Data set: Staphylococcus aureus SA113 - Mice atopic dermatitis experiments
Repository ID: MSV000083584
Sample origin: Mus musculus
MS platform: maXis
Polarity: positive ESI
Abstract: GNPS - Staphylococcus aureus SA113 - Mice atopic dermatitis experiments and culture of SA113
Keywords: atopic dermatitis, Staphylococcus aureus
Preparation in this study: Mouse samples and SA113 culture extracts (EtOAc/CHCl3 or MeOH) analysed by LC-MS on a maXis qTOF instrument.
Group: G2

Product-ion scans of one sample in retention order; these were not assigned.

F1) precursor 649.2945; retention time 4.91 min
155.073 86
171.109 33
173.075 100
183.103 41
217.110 46
244.129 27
269.142 24
289.141 28
337.191 31
465.245 27
605.286 40
613.360 47
647.330 31
647.376 36

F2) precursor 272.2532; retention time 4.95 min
125.097 6
170.974 5
191.176 5
224.239 6
235.171 6
235.202 8
253.181 4
254.248 100
255.192 4
255.244 23
272.256 20

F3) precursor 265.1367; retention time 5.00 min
192.102 91
231.178 89
237.189 68
249.185 100
249.208 53
259.077 72
263.085 66

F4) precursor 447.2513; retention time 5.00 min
97.101 15
125.093 26
135.076 12
171.104 17
227.131 59
228.130 14
245.136 85
246.137 15
259.149 31
260.158 18
277.136 14
429.199 12
429.250 100
430.241 11

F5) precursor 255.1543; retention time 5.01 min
135.116 6
163.112 15
209.115 9
227.127 100
228.130 12

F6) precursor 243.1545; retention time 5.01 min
91.054 19
93.070 16
128.107 17
133.101 14
151.112 28
179.103 40
182.114 14
183.082 13
189.112 30
197.119 20
197.154 100
225.147 41
241.141 13
243.156 34

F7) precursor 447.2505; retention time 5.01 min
99.082 10
171.107 14
203.126 17
213.113 40
227.129 71
231.118 17
245.140 71
246.138 11
259.152 19
260.143 14
273.172 30
429.249 100
430.247 13
431.266 16

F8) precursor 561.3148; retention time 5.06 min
227.133 69
228.139 32
245.137 49
355.217 88
369.228 46
373.226 100
374.230 31
387.235 57
401.221 65
415.227 66
525.306 47
543.316 81
544.312 29
559.323 27

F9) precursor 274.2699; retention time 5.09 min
99.049 25
111.111 28
115.077 27
125.131 22
155.125 19
203.180 35
217.139 21
226.246 19
233.153 22
238.192 24
238.254 26
256.237 41
256.264 100
257.269 20

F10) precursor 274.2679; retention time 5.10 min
123.104 26
191.101 15
226.253 33
228.829 7
234.944 9
239.164 24
239.244 18
240.193 23
254.241 23
255.160 26
256.203 21
256.259 100
257.256 18
272.128 19

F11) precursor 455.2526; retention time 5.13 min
99.044 33
137.058 38
199.143 22
217.144 29
221.077 27
239.123 100
249.187 23
265.185 23
274.126 32
280.204 22
295.145 46
321.211 26
407.168 23
453.257 48

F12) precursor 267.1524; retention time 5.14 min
95.074 57
105.066 67
127.107 100
139.075 46
157.095 49
183.140 70
223.160 31
249.214 45
250.202 91
265.107 35

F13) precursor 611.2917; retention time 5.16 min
111.087 39
189.161 35
211.087 36
227.127 54
235.139 39
269.142 37
323.217 39
356.245 49
365.180 36
423.194 94
424.210 44
437.216 49
609.319 100
609.419 37

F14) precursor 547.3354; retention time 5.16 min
189.111 27
217.149 29
245.138 48
295.185 18
359.242 62
360.241 20
369.220 48
387.233 100
388.238 38
529.344 63
530.343 28
545.278 21
545.305 19
545.350 21

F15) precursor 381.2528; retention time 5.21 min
161.101 28
163.073 37
165.124 34
189.121 42
241.140 35
278.091 47
313.204 34
338.108 32
339.168 39
345.246 55
363.243 30
365.224 61
379.200 47
379.242 100

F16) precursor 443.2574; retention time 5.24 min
97.101 21
98.104 10
125.094 24
135.086 13
189.113 19
217.137 10
227.128 67
243.163 11
291.119 12
297.177 10
315.137 10
397.210 11
441.237 26
443.263 100

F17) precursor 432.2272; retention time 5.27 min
103.040 25
119.085 100
135.082 59
141.091 35
172.121 22
213.003 22
245.176 40
274.123 22
289.171 21
295.125 19
316.193 23
414.793 20
415.206 95
417.273 19

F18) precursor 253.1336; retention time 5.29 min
107.087 53
121.101 72
151.120 50
153.127 71
169.013 59
179.072 64
207.124 42
209.159 43
211.141 46
224.064 100
235.155 57
237.188 65
242.139 54
251.120 74

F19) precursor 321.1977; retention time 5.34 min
101.061 7
107.050 7
115.105 6
161.059 6
176.080 7
210.050 6
211.030 6
247.195 7
259.168 18
267.148 6
305.184 6
319.190 7
319.314 6
321.202 100

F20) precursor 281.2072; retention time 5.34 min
93.072 23
95.095 28
99.079 30
109.102 36
121.101 36
123.117 24
135.115 31
147.117 22
165.091 22
247.126 23
263.201 100
264.147 25
279.221 39
281.209 81

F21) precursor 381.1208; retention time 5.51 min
93.072 13
125.091 15
148.119 16
168.075 18
171.098 15
205.154 14
291.188 27
306.970 14
319.183 13
363.184 16
363.223 16
365.231 20
379.203 21
379.241 100

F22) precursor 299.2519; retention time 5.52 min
97.105 5
163.144 4
252.263 12
264.272 8
265.277 4
282.277 100
283.284 12

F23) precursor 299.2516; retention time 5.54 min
93.068 6
167.146 4
227.128 9
252.270 8
263.234 7
282.278 100
283.280 6

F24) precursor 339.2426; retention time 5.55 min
97.094 8
101.057 8
113.098 9
121.093 8
178.111 12
219.092 8
275.201 10
276.208 11
277.168 8
323.250 17
337.104 100
337.202 12
337.232 27
339.247 92

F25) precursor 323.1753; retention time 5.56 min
119.081 44
139.033 60
151.110 56
155.080 51
207.134 56
245.072 47
261.050 76
277.179 37
279.160 20
287.164 40
299.195 62
305.161 25
305.246 42
321.200 100

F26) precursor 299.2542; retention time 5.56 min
95.084 17
125.125 19
127.105 21
147.122 20
165.086 17
195.140 23
225.108 17
227.133 30
245.223 19
255.155 21
257.233 22
263.236 24
282.278 100
297.250 21

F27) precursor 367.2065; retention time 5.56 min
81.040 14
93.068 16
122.073 16
125.073 14
125.099 13
144.063 16
227.130 15
261.131 17
267.167 13
268.166 14
275.201 21
327.223 13
365.135 16
367.205 100

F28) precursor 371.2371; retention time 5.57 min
171.093 41
189.110 100
229.138 49
235.097 29
249.191 26
259.205 24
261.045 24
261.944 25
276.200 29
295.212 29
315.119 30
323.188 26
354.228 33
355.242 33

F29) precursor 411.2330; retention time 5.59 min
125.097 33
181.101 48
193.078 66
230.125 44
253.111 60
257.080 43
262.157 32
287.086 55
321.168 37
392.274 54
393.273 53
395.286 68
409.242 41
409.271 100

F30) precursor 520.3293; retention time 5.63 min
104.108 6
184.072 100
185.080 8
255.175 4
373.242 4
397.267 4
518.322 6
520.335 46

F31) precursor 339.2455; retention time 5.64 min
127.102 10
157.081 9
182.157 8
211.096 11
233.187 8
247.146 8
265.214 10
277.218 12
277.253 8
293.215 9
323.223 9
337.099 34
337.222 20
339.247 100

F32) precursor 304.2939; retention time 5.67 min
91.042 31
91.054 66
97.098 30
109.100 32
122.104 31
158.025 41
199.133 54
212.241 100
243.200 45
245.176 57
254.287 37
284.290 40
285.219 50
302.312 56

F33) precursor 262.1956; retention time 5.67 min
97.068 10
97.099 18
135.079 10
171.142 6
199.140 23
200.149 17
217.141 71
218.149 47
245.175 100
246.183 14

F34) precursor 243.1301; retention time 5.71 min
112.123 16
125.092 22
142.095 19
153.098 15
169.081 16
173.978 16
181.165 24
199.135 22
205.155 15
217.144 100
225.146 17
226.168 16
235.095 16
237.112 20

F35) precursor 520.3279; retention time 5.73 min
104.104 23
184.072 100
237.182 6
249.113 7
274.167 7
337.270 9
481.289 6
481.321 8
482.259 6
501.310 13
502.326 10
517.274 7
517.347 7
518.274 6

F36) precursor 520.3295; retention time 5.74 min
104.085 6
104.104 38
137.097 6
175.004 5
184.073 100
236.095 6
253.102 6
258.111 9
347.214 5
481.265 5
485.341 6
502.323 11
517.318 6
518.308 7

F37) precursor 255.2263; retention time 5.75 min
95.085 17
111.078 25
121.100 23
127.147 22
149.124 20
153.129 20
163.154 19
180.140 19
183.173 17
210.082 21
219.212 73
237.221 100
238.221 40
255.227 36

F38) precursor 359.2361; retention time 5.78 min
107.081 8
111.081 11
125.096 15
153.093 7
171.135 8
181.120 10
185.110 7
189.110 13
199.134 26
217.142 100
218.144 18
295.196 9
313.201 7
322.243 7

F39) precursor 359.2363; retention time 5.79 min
97.098 4
125.096 16
135.081 6
171.101 11
171.137 7
172.101 4
189.112 26
199.134 20
217.142 100
218.152 12
305.283 4
313.191 8
341.234 6

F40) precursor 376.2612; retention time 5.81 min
93.040 15
171.141 11
173.117 10
189.095 16
199.141 11
217.145 33
218.149 11
219.105 10
231.207 15
239.089 11
313.196 11
341.231 22
359.241 100
371.240 13

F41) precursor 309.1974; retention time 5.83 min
93.071 8
123.081 12
125.099 8
135.073 8
165.088 18
167.107 14
175.090 7
193.120 96
194.125 11
211.168 7
226.107 9
245.191 8
291.155 10
291.194 100

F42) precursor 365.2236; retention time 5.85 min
95.087 3
159.083 4
177.094 3
207.139 3
212.151 5
213.160 4
239.119 4
251.132 3
306.202 4
339.225 3
359.068 3
363.215 6
363.253 4
365.227 100

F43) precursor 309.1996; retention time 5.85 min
93.073 21
95.048 10
121.063 8
165.090 65
171.098 14
179.149 11
193.124 39
245.189 12
263.200 13
265.190 11
289.160 9
291.197 100
292.196 27
309.199 14

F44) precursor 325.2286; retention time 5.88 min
91.056 37
107.087 36
109.098 29
161.095 32
215.101 30
251.044 38
251.191 35
262.238 41
279.109 37
281.145 33
304.274 28
305.231 29
307.263 100
309.248 28

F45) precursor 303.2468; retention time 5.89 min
91.053 31
95.083 20
109.099 29
141.079 19
161.133 22
203.180 27
211.201 53
221.148 16
221.189 77
239.198 100
240.199 64
257.202 21
267.235 41
268.237 18

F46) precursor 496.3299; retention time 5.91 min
104.109 21
161.099 5
184.073 100
213.111 5
225.106 7
295.148 5
313.266 5
434.225 5
479.263 5
494.300 8

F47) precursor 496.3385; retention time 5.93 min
104.105 21
184.071 53
185.074 3
258.102 2
281.131 2
295.146 3
478.324 4
496.334 100

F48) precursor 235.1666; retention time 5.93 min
97.064 18
109.032 12
157.061 23
235.166 100

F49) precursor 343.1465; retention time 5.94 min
94.076 6
95.084 5
105.032 28
123.113 5
135.117 5
163.074 100
164.073 14
171.083 5
183.169 5
251.076 5
279.190 5
287.194 6
323.243 6
323.273 5

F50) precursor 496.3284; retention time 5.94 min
86.096 4
104.107 37
158.087 5
181.081 4
184.072 100
185.075 8
225.105 7
259.155 5
281.131 7
313.248 5
313.284 4
313.322 5
478.327 8
478.362 5

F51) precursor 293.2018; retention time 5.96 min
160.115 39
181.081 13
181.126 37
211.172 24
221.116 40
247.202 37
249.106 38
256.220 39
262.127 37
275.195 100
277.181 11
291.198 56

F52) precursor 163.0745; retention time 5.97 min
91.055 46
105.036 100

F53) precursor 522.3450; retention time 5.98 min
173.100 4
175.116 6
184.075 100
185.075 11
187.131 5
273.174 6
325.231 5
346.236 5
401.272 5
409.228 6
489.324 5
519.331 10
520.260 5
522.350 31

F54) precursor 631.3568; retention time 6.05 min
161.105 24
171.112 65
189.128 29
227.137 100
228.134 30
397.248 72
398.241 31
415.262 75
418.274 27
443.278 92
444.288 26
585.358 24
613.389 30
614.394 65

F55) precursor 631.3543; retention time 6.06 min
125.097 29
171.098 19
189.112 17
217.143 16
227.127 100
228.130 18
397.221 43
399.227 12
415.231 49
416.237 30
443.266 82
444.271 21
613.352 34
614.369 31

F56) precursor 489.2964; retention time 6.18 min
125.098 15
171.099 7
191.121 8
199.130 14
217.110 7
217.142 12
227.132 32
244.147 8
245.134 7
273.171 100
274.178 34
471.297 65
472.293 18
487.341 10

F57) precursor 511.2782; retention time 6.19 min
107.085 2
119.086 2
189.106 2
239.124 12
247.169 2
247.201 2
295.149 7
305.247 2
367.277 4
368.288 5
509.253 2
509.299 4
509.341 3
511.286 100

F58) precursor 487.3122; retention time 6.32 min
109.106 76
111.116 84
165.094 87
201.146 73
218.168 81
221.188 91
227.180 77
300.246 100
317.218 87
327.257 84
391.091 74
436.353 89
453.371 89
469.293 97

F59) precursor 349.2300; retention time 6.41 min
166.119 4
170.894 3
181.079 3
213.037 2
229.113 2
253.141 2
291.193 4
293.280 2
305.184 3
312.302 2
323.180 3
347.170 3
349.233 100

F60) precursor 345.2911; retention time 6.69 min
97.066 9
107.093 11
140.151 12
149.127 12
157.125 10
180.154 9
201.151 10
245.230 25
263.233 22
279.235 10
281.247 41
299.259 100
300.258 17
309.278 15

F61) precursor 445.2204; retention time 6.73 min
179.064 10
202.972 6
221.152 5
259.035 15
260.057 6
287.100 12
315.100 18
333.105 12
343.163 6
389.170 19
427.353 5
428.354 5
443.268 9
443.334 100

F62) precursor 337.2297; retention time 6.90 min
123.045 5
165.089 8
172.110 5
179.097 4
180.108 4
185.115 4
193.123 100
194.127 12
199.106 5
199.132 4
291.196 73
292.196 15
293.205 9
335.256 5

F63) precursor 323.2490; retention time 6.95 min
98.984 45
169.093 30
172.987 16
177.011 36
185.132 24
205.123 52
220.069 52
259.182 32
279.263 61
307.262 100
307.302 28
317.173 30
321.230 95

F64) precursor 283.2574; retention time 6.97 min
95.047 13
95.065 16
107.082 18
113.092 18
133.101 14
133.857 13
135.114 20
163.128 18
213.182 15
219.205 47
220.216 17
237.221 100
238.224 22
247.242 17

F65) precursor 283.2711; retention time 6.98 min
95.084 19
97.061 10
97.099 10
125.135 12
128.101 8
135.119 19
137.131 9
150.177 9
153.121 9
200.174 9
219.211 43
236.210 9
237.217 100
238.222 16

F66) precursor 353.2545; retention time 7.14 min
79.017 31
99.062 41
118.076 35
172.163 32
267.224 30
275.238 45
307.260 36
310.347 28
314.283 32
323.196 44
331.298 100
332.302 43
350.306 30
351.256 29

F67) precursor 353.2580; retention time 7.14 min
75.026 14
185.135 14
197.114 13
209.131 13
237.112 15
251.206 13
271.219 13
281.228 13
289.237 15
313.296 27
331.301 100
332.310 22
351.207 21
351.289 27

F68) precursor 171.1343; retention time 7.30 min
97.109 76
110.063 57
111.045 100

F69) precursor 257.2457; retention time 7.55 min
85.086 4
89.050 6
95.083 3
97.062 8
103.067 6
117.085 2
125.084 5
139.110 6
141.158 5
159.138 8
174.157 5
187.161 5
195.173 4
257.242 100

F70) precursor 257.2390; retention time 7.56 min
97.064 33
103.056 36
103.075 100
111.075 51
117.089 63
125.022 34
163.145 42
181.160 34
182.057 45
193.122 29
209.182 34
220.208 31
221.177 38
238.150 46

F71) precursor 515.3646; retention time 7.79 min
117.092 11
119.085 10
157.089 10
187.145 16
191.179 34
192.178 13
208.141 14
245.221 10
247.165 19
395.317 18
395.343 15
437.345 25
455.349 18
515.371 100

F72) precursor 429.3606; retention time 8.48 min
95.081 41
121.102 35
125.057 36
125.085 35
133.064 34
149.093 36
173.128 35
175.110 59
176.118 59
205.156 33
229.151 38
281.222 36
393.353 42
411.349 100

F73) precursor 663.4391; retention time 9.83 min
251.043 16
327.079 60
383.136 69
384.140 18
439.206 68
440.199 19
495.266 100
496.274 28
551.268 10
551.326 66
552.325 29
607.396 58
608.393 35
609.416 11
